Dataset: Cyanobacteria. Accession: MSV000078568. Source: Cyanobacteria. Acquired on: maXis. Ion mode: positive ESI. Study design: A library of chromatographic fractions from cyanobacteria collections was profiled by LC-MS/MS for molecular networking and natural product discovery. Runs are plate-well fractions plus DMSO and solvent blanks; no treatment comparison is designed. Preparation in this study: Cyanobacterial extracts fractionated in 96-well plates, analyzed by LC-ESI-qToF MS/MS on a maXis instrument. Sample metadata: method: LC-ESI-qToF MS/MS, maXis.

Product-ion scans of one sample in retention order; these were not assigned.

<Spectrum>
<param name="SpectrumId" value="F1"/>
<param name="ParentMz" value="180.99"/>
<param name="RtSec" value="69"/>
<MZ>49.39 101.00 102.01 113.97 123.99 135.11 140.01 144.98 159.02 162.97</MZ>
<ab>101 1000 164 96 95 96 96 140 90 173</ab>
</Spectrum>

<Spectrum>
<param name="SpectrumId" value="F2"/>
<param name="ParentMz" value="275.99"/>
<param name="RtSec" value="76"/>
<MZ>188.98 194.99 195.95 196.96 197.03 213.92 215.03 231.94 274.15 276.16</MZ>
<ab>492 695 1000 492 617 914 539 797 500 539</ab>
</Spectrum>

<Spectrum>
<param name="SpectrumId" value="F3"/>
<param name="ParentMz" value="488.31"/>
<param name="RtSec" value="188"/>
<MZ>216.99 275.14 340.18 356.57 413.26 414.27 470.29 472.29 476.78 488.30</MZ>
<ab>29 28 36 28 70 33 75 30 38 1000</ab>
</Spectrum>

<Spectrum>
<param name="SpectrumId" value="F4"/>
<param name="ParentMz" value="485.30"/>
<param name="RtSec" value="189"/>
<MZ>137.88 412.28 413.27 414.28 430.29 466.32 467.33 470.28 471.29 485.29</MZ>
<ab>257 289 284 293 339 289 239 1000 239 321</ab>
</Spectrum>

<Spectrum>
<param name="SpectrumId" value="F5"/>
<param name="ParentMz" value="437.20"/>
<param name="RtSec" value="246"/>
<MZ>241.02 350.48 359.19 370.04 372.92 381.99 392.72 435.19 437.06 437.19</MZ>
<ab>37 32 30 31 41 36 43 35 33 1000</ab>
</Spectrum>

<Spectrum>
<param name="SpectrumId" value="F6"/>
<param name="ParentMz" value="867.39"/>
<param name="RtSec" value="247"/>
<MZ>101.01 106.95 437.18 453.17 454.17 455.17 643.21 722.69 780.52 789.21</MZ>
<ab>85 74 132 1000 495 104 83 96 82 72</ab>
</Spectrum>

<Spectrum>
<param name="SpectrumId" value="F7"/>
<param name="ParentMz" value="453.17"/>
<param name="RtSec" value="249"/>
<MZ>224.92 255.01 257.63 265.25 282.89 336.44 343.03 377.15 450.79 453.17</MZ>
<ab>32 60 41 34 31 43 30 31 35 1000</ab>
</Spectrum>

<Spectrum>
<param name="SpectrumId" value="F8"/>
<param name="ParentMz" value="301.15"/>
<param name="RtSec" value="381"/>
<MZ>154.96 229.03 236.53 246.08 258.27 261.05 299.21 299.35 301.14 301.17</MZ>
<ab>73 60 109 63 68 89 109 71 1000 222</ab>
</Spectrum>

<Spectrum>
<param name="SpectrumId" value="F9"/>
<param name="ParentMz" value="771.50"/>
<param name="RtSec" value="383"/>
<MZ>226.95 361.24 431.04 477.39 498.26 653.24 697.30 739.69 767.50 771.49</MZ>
<ab>62 53 53 66 56 66 60 56 88 1000</ab>
</Spectrum>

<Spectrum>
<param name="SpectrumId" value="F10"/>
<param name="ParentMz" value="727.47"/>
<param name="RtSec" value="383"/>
<MZ>226.95 253.00 271.14 301.17 641.38 661.91 686.99 688.72 723.47 727.46</MZ>
<ab>60 49 56 53 67 56 65 74 58 1000</ab>
</Spectrum>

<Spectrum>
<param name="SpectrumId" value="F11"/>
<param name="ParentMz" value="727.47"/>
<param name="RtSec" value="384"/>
<MZ>226.95 263.12 343.86 402.18 419.18 586.78 641.36 684.73 696.26 727.46</MZ>
<ab>67 55 56 55 92 61 54 58 60 1000</ab>
</Spectrum>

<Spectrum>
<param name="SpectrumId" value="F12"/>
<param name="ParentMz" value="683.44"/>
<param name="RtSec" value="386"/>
<MZ>107.96 158.97 226.96 288.14 404.29 414.85 449.85 547.63 576.85 683.43</MZ>
<ab>40 40 39 41 40 39 47 40 39 1000</ab>
</Spectrum>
